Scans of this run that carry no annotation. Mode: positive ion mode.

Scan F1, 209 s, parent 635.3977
[74.0077, 54]; [89.0596, 573]; [117.0887, 55]; [129.1019, 55]; [131.0673, 94]; [133.0856, 999]; [134.0887, 87]; [175.0967, 68]; [177.1117, 272]; [217.1377, 48]; [374.0756, 53]; [458.1986, 51]; [479.4323, 49]; [503.2974, 51]

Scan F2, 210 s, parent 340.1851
[111.0465, 198]; [136.0733, 195]; [142.1006, 198]; [152.0716, 269]; [164.0693, 999]; [165.0742, 931]; [182.0786, 206]; [193.0521, 817]; [194.0539, 225]; [273.0244, 157]; [303.1212, 187]; [327.0486, 220]; [337.6708, 483]; [338.1726, 350]

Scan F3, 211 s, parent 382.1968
[116.0721, 572]; [226.1385, 615]; [235.0565, 504]; [287.0882, 589]; [349.1850, 683]; [379.6775, 999]

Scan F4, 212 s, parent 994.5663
[324.2223, 39]; [379.2006, 47]; [671.3238, 39]; [768.3781, 999]; [769.3826, 498]; [770.3828, 128]; [771.3804, 43]

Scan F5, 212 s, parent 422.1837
[84.0812, 60]; [98.0966, 52]; [120.0796, 179]; [122.0606, 63]; [124.0740, 59]; [129.1050, 67]; [180.1030, 999]; [181.1058, 112]; [192.0997, 57]; [205.1120, 65]; [239.1281, 49]; [244.0901, 52]; [295.0727, 48]; [299.1400, 101]

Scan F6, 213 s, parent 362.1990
[89.0628, 280]; [124.0757, 178]; [158.9265, 157]; [166.0916, 238]; [173.0562, 222]; [180.0992, 165]; [231.1019, 262]; [233.0696, 259]; [359.6860, 999]; [360.1833, 547]

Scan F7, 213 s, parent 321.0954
[189.0802, 48]; [198.0746, 25]; [217.0406, 999]; [218.0434, 136]; [227.0787, 27]; [229.0799, 30]; [235.0494, 37]; [256.0969, 26]; [257.0745, 122]; [262.0376, 157]; [263.0360, 29]; [275.0885, 45]; [303.0777, 417]; [304.0789, 86]

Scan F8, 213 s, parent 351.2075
[58.9610, 215]; [87.0440, 180]; [89.0594, 999]; [120.0800, 149]; [131.0700, 120]; [133.0867, 425]; [144.0786, 129]; [147.0432, 133]; [168.0025, 120]; [177.1115, 558]; [217.1076, 118]; [248.0748, 161]; [265.1496, 151]; [323.0793, 296]

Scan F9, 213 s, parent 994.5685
[131.0507, 54]; [644.0142, 71]; [671.3307, 56]; [768.3806, 999]; [769.3837, 436]; [770.3935, 56]

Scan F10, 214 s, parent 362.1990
[86.0960, 302]; [89.0610, 443]; [130.0649, 239]; [159.1216, 278]; [174.0734, 282]; [188.9166, 294]; [205.0582, 329]; [224.1095, 302]; [297.1239, 262]; [297.2319, 270]; [315.1141, 345]; [359.1859, 454]; [359.6830, 999]; [360.1854, 411]

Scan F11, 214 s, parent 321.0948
[198.0749, 58]; [200.0703, 48]; [200.1089, 56]; [215.0227, 49]; [216.0641, 61]; [217.0403, 999]; [218.0432, 108]; [219.0459, 60]; [255.1076, 58]; [257.0680, 96]; [262.0408, 55]; [263.0410, 55]; [275.0815, 67]; [303.0780, 322]

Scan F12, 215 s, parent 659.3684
[175.0740, 153]; [228.0993, 242]; [229.1546, 999]; [230.1606, 117]; [246.1079, 174]; [288.1157, 98]; [305.1451, 98]; [315.1273, 123]; [333.1397, 469]; [493.2886, 349]; [493.7881, 121]; [593.7992, 89]; [657.3550, 107]; [659.3598, 151]

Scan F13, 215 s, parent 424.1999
[120.0792, 83]; [121.0850, 34]; [124.0767, 220]; [125.0837, 46]; [138.0898, 68]; [166.0835, 44]; [180.1010, 999]; [181.1060, 161]; [212.0704, 40]; [303.1671, 130]; [304.1538, 40]; [312.0612, 35]; [317.0532, 37]; [341.0251, 38]

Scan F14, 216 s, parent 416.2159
[107.0493, 457]; [121.0282, 242]; [159.0951, 75]; [165.0546, 760]; [166.0598, 167]; [192.0405, 129]; [207.0653, 999]; [208.0671, 210]; [211.0761, 300]; [251.0910, 283]; [253.0800, 80]; [271.0966, 122]; [357.1300, 265]; [358.1321, 105]

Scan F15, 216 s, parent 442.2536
[86.0970, 25]; [103.0861, 31]; [124.0774, 28]; [142.0960, 26]; [154.0976, 253]; [155.1032, 24]; [217.0959, 58]; [259.1558, 22]; [273.1328, 54]; [300.1470, 27]; [317.1613, 43]; [318.1693, 999]; [319.1739, 305]; [320.1776, 36]

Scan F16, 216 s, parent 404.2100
[110.0674, 500]; [197.1286, 564]; [219.0659, 459]; [228.0926, 475]; [244.1360, 733]; [260.1117, 669]; [279.1345, 524]; [318.0915, 500]; [322.0211, 467]; [343.1410, 596]; [349.1917, 693]; [356.1107, 483]; [384.1603, 500]; [401.6964, 999]

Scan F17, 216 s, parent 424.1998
[124.0756, 224]; [125.0770, 20]; [138.0894, 46]; [162.0922, 28]; [166.0878, 26]; [180.1019, 999]; [181.1047, 119]; [303.1719, 113]; [304.1814, 26]

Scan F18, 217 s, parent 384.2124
[89.0605, 313]; [133.0865, 538]; [144.0769, 308]; [177.1129, 229]; [218.0924, 86]; [240.1121, 93]; [261.1293, 89]; [277.0972, 89]; [330.7247, 96]; [332.0099, 86]; [359.6854, 196]; [381.1970, 124]; [381.6961, 999]; [382.1964, 450]

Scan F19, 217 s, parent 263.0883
[148.0446, 153]; [149.0499, 56]; [150.0233, 54]; [169.0750, 73]; [172.0549, 47]; [176.0388, 87]; [177.0835, 84]; [203.0263, 94]; [204.0329, 999]; [205.0369, 110]; [217.0783, 109]; [222.0439, 75]; [245.0718, 636]; [246.0750, 72]

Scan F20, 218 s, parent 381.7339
[89.0597, 999]; [133.0860, 883]; [144.0753, 316]; [177.1117, 818]; [227.1027, 227]; [235.0523, 236]; [240.1127, 273]; [252.0845, 248]; [258.1344, 313]; [277.0971, 334]; [284.1348, 270]; [293.1446, 316]; [337.1698, 251]; [359.1813, 610]

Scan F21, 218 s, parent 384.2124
[72.0811, 210]; [86.0942, 246]; [89.0587, 219]; [199.1106, 258]; [227.1024, 559]; [313.1600, 188]; [317.9908, 194]; [326.1738, 204]; [338.1843, 188]; [341.2357, 188]; [359.6894, 264]; [381.2122, 222]; [381.6993, 999]; [382.2047, 213]

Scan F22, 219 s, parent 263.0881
[148.0396, 69]; [149.0469, 61]; [161.0510, 55]; [176.0347, 107]; [189.0859, 58]; [203.0213, 68]; [204.0334, 999]; [205.0372, 145]; [217.0394, 71]; [217.0748, 97]; [222.0428, 98]; [223.0565, 64]; [245.0726, 562]; [246.0759, 79]

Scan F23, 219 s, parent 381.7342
[89.0591, 649]; [133.0834, 999]; [166.0982, 613]; [180.1003, 556]; [189.0443, 514]; [221.1396, 514]; [227.1015, 450]; [272.0168, 428]; [277.0944, 621]; [297.1144, 521]; [318.8832, 435]; [337.1302, 457]; [359.1806, 457]; [379.0909, 450]

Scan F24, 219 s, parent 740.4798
[87.0459, 148]; [89.0601, 240]; [133.0858, 999]; [177.1111, 278]; [273.1342, 171]; [381.1418, 148]; [443.2505, 148]; [525.2355, 148]; [585.1067, 148]

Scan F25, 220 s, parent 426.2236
[181.1034, 524]; [258.1421, 446]; [300.1346, 822]; [303.1165, 928]; [327.1722, 453]; [367.1459, 411]; [385.2285, 595]; [391.1957, 411]; [406.1091, 510]; [423.2273, 404]; [423.7095, 999]

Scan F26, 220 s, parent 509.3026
[84.0807, 852]; [86.0965, 852]; [110.0712, 999]; [124.0764, 915]; [187.1125, 673]; [229.1539, 746]; [315.0623, 599]; [343.1263, 705]; [365.1582, 715]; [446.0049, 631]; [476.2859, 652]

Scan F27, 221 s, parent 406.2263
[89.0592, 350]; [133.0845, 535]; [144.0778, 211]; [166.0894, 170]; [177.1115, 187]; [403.2077, 604]; [403.7106, 999]; [404.2077, 588]

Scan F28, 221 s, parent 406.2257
[70.0652, 146]; [89.0601, 168]; [111.0400, 107]; [133.0855, 790]; [144.0771, 141]; [145.0783, 105]; [149.0112, 105]; [166.0883, 156]; [177.1152, 481]; [205.0934, 121]; [206.1191, 97]; [403.2195, 189]; [403.7114, 999]; [404.2067, 216]

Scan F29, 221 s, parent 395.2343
[89.0591, 999]; [90.0619, 70]; [133.0861, 715]; [134.0915, 90]; [144.0765, 299]; [177.1112, 488]; [180.1026, 180]; [188.1007, 71]; [243.1204, 72]; [265.1648, 87]; [283.1759, 66]; [303.1737, 70]; [362.2157, 69]; [393.2202, 83]

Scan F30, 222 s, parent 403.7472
[89.0600, 653]; [102.0691, 200]; [133.0843, 926]; [144.0767, 636]; [145.0300, 203]; [177.1113, 333]; [215.1067, 230]; [218.0989, 400]; [262.1235, 373]; [279.1370, 533]; [295.0167, 203]; [321.1243, 207]; [381.1953, 999]; [384.1464, 213]

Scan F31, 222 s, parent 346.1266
[161.0618, 49]; [216.0333, 67]; [217.0408, 999]; [218.0464, 86]; [231.0582, 48]; [235.0506, 178]; [258.0663, 158]; [259.0747, 40]; [286.0614, 261]; [287.0703, 529]; [288.0766, 65]; [300.1157, 49]; [328.1100, 842]; [329.1133, 116]

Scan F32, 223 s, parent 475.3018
[70.0652, 287]; [72.0809, 147]; [120.0808, 513]; [121.0844, 51]; [152.0538, 54]; [180.0499, 49]; [183.1503, 45]; [219.1476, 153]; [229.1545, 999]; [230.1555, 121]; [278.1482, 60]; [305.1623, 126]; [348.0750, 87]; [349.1466, 45]

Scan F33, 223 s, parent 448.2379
[166.0896, 365]; [308.1152, 388]; [316.1652, 426]; [341.1424, 984]; [343.1570, 718]; [359.1551, 999]; [369.1301, 384]; [405.1612, 555]; [423.1700, 752]; [424.2116, 589]; [425.2109, 414]; [438.1399, 369]; [445.2148, 486]; [445.7135, 885]

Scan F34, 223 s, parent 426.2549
[89.0599, 893]; [133.0853, 999]; [144.0760, 664]; [166.0883, 288]; [177.1118, 533]; [196.0856, 273]; [218.0987, 306]; [232.1314, 247]; [240.1154, 255]; [262.1259, 335]; [277.1022, 237]; [303.1100, 304]; [403.2068, 330]; [424.1984, 288]

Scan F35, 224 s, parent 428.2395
[89.0602, 529]; [133.0845, 400]; [144.0773, 191]; [166.0900, 129]; [177.1118, 164]; [221.1359, 88]; [303.1080, 140]; [425.2202, 621]; [425.7220, 999]; [426.2180, 244]

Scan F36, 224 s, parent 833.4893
[133.0867, 999]; [221.1371, 537]; [331.1925, 502]; [564.2386, 462]; [744.5979, 456]

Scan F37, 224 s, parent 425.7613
[89.0601, 999]; [133.0852, 854]; [134.0894, 195]; [144.0778, 420]; [166.0942, 259]; [177.1120, 536]; [221.1379, 256]; [277.0936, 167]; [284.1363, 239]; [303.1191, 178]; [381.1977, 160]; [403.2089, 280]; [403.7112, 287]; [423.2259, 197]

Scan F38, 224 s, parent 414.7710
[73.0282, 96]; [80.0533, 78]; [89.0591, 999]; [133.0859, 851]; [143.1167, 79]; [144.0773, 250]; [166.0868, 133]; [175.0979, 105]; [177.1115, 609]; [178.1121, 98]; [188.1031, 93]; [221.1394, 151]; [275.0917, 82]; [294.1529, 112]

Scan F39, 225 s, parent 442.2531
[70.0644, 120]; [88.0233, 58]; [121.1048, 64]; [181.1043, 55]; [217.1591, 149]; [249.1308, 76]; [273.1407, 104]; [295.1415, 52]; [300.1357, 65]; [317.1606, 72]; [318.1331, 53]; [318.1694, 999]; [319.1689, 75]; [395.1707, 71]

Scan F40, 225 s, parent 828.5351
[89.0598, 240]; [131.0716, 191]; [133.0857, 999]; [177.1115, 228]; [205.1318, 158]; [221.1348, 225]; [265.1593, 143]; [473.1859, 143]; [631.2839, 134]

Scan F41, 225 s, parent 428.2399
[86.0963, 146]; [89.0596, 697]; [124.0778, 193]; [133.0853, 649]; [144.0757, 517]; [166.0877, 330]; [221.1359, 261]; [277.0894, 167]; [304.1255, 293]; [305.7166, 143]; [425.2199, 999]; [425.7232, 954]; [426.2294, 345]; [426.7190, 167]

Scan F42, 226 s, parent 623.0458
[331.9518, 59]; [351.9643, 72]; [353.9550, 64]; [373.9692, 52]; [393.9680, 140]; [413.9761, 115]; [415.9711, 156]; [455.9866, 166]; [457.9837, 67]; [475.9958, 242]; [477.9914, 353]; [540.0064, 999]; [541.0099, 106]; [558.0152, 268]

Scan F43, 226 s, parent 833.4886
[187.1066, 961]; [221.1437, 999]; [486.2311, 746]; [584.2916, 733]; [737.4113, 873]

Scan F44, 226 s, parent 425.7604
[89.0606, 841]; [122.0613, 416]; [133.0839, 999]; [144.0777, 406]; [166.0869, 330]; [177.1115, 483]; [262.1213, 277]; [304.1294, 798]; [329.1192, 292]; [331.2137, 411]; [358.3486, 287]; [424.2003, 402]

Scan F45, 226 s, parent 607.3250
[70.0660, 37]; [217.1329, 37]; [343.1665, 999]; [344.1693, 249]; [464.2127, 170]; [465.2302, 149]; [466.2324, 110]; [467.2363, 47]; [485.1607, 48]; [498.1141, 45]; [543.3154, 39]; [589.2983, 51]; [590.3026, 40]; [605.3008, 39]

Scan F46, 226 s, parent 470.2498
[129.1025, 380]; [133.0856, 330]; [166.0849, 348]; [209.1115, 280]; [297.1793, 402]; [333.1509, 443]; [335.0830, 280]; [348.1822, 443]; [441.2271, 325]; [450.9567, 303]; [467.2318, 999]; [467.7382, 393]; [468.2381, 375]; [468.3078, 362]

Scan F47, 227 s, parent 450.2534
[89.0598, 278]; [133.0854, 344]; [144.0776, 199]; [166.0890, 134]; [177.1126, 134]; [425.2251, 86]; [447.2342, 999]; [447.7356, 548]; [448.2336, 288]; [448.7366, 110]

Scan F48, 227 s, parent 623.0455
[331.9534, 59]; [351.9594, 59]; [393.9742, 169]; [413.9769, 154]; [415.9707, 135]; [455.9868, 153]; [475.9941, 187]; [477.9883, 375]; [540.0068, 999]; [541.0107, 117]; [558.0157, 308]; [559.0217, 66]

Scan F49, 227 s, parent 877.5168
[89.0602, 999]; [133.0850, 603]; [134.0903, 309]; [177.1105, 458]; [531.1686, 350]; [857.5291, 319]; [873.5406, 469]

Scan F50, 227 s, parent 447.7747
[89.0593, 999]; [133.0841, 809]; [144.0760, 757]; [166.0896, 323]; [177.1118, 514]; [188.0993, 176]; [221.1401, 114]; [240.1102, 103]; [262.1240, 269]; [306.1545, 122]; [319.1749, 186]; [320.1797, 126]; [425.2239, 192]; [445.2725, 118]

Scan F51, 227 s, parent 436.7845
[89.0600, 626]; [90.0643, 66]; [124.0791, 137]; [131.0689, 95]; [133.0858, 999]; [144.0770, 312]; [155.0984, 59]; [166.0897, 142]; [175.0939, 49]; [177.1124, 511]; [178.1163, 57]; [221.1390, 186]; [297.1845, 112]; [435.2300, 93]

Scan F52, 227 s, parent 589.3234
[89.0574, 202]; [201.0502, 308]; [422.1987, 167]; [483.1539, 170]; [487.2027, 196]; [522.2780, 173]; [586.2435, 226]; [586.3068, 999]; [586.7988, 185]; [587.2945, 264]

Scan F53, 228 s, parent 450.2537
[89.0605, 292]; [120.0836, 64]; [133.0858, 294]; [144.0759, 159]; [166.0884, 74]; [177.1140, 109]; [425.2189, 70]; [447.2344, 999]; [447.7371, 689]; [448.2368, 159]

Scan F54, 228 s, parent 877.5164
[301.1595, 646]; [410.1306, 522]; [644.0231, 999]; [674.3518, 769]; [744.9739, 504]

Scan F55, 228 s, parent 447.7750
[89.0594, 999]; [133.0867, 775]; [144.0775, 583]; [166.0892, 363]; [177.1148, 257]; [205.0996, 134]; [221.1361, 146]; [301.0824, 139]; [302.1493, 153]; [310.1261, 155]; [327.1980, 183]; [380.0033, 146]; [404.1613, 171]

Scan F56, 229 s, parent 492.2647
[89.0615, 500]; [206.0767, 460]; [301.0917, 453]; [403.2539, 507]; [408.2258, 453]; [418.2081, 476]; [447.1218, 515]; [489.2465, 999]; [489.7481, 976]

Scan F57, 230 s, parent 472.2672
[89.0597, 238]; [133.0849, 184]; [144.0772, 117]; [166.0903, 80]; [177.1127, 108]; [188.1035, 90]; [221.1409, 82]; [344.1715, 98]; [345.1768, 126]; [469.2483, 999]; [469.7494, 564]; [470.2531, 308]; [470.7426, 70]

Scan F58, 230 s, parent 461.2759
[89.0598, 999]; [102.0678, 77]; [124.0795, 74]; [131.0710, 71]; [133.0855, 944]; [144.0766, 624]; [166.0890, 388]; [177.1117, 583]; [178.1116, 73]; [188.1039, 142]; [210.1168, 74]; [221.1372, 233]; [261.1261, 73]; [435.2183, 81]

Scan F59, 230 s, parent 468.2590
[89.0592, 213]; [133.0857, 166]; [177.1123, 59]; [207.0591, 64]; [240.1135, 76]; [262.1282, 72]; [277.0928, 125]; [285.1605, 364]; [286.1625, 95]; [321.1242, 58]; [343.1654, 256]; [344.1728, 999]; [345.1779, 306]; [447.2350, 185]

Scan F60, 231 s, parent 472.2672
[89.0589, 216]; [133.0856, 380]; [144.0762, 203]; [166.0903, 173]; [221.1386, 111]; [345.1759, 112]; [447.2349, 119]; [469.2501, 999]; [469.7506, 693]; [470.2496, 199]

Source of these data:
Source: Homo sapiens
Acquired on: maXis
Preparation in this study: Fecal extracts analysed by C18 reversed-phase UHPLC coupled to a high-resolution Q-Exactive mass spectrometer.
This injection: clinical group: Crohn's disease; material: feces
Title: IBD Severity Part 2 Human Samples
Repository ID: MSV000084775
